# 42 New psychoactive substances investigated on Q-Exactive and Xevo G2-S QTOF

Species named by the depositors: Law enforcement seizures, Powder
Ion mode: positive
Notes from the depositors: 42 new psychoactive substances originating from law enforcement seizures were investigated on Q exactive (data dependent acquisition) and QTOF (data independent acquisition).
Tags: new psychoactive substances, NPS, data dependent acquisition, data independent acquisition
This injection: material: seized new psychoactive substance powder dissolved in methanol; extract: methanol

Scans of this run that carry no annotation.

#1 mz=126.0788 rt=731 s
mz[82.0540]=7
mz[83.0570]=7
mz[83.0618]=23
mz[84.0563]=49
mz[124.0872]=100

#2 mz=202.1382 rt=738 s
mz[93.0452]=4
mz[120.0559]=8
mz[121.0642]=3
mz[161.0822]=100
mz[162.0861]=10
mz[179.0927]=7

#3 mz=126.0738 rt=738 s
mz[82.0531]=6
mz[83.0565]=10
mz[83.0611]=24
mz[84.0563]=100
mz[85.0596]=3
mz[124.0872]=46

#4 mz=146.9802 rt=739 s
mz[67.0299]=100
mz[105.0452]=14
mz[107.0607]=5
mz[108.0686]=6

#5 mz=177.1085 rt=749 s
mz[68.0503]=4
mz[82.0532]=3
mz[95.0609]=23
mz[110.0717]=3
mz[120.0560]=5
mz[137.0823]=100
mz[161.0823]=11
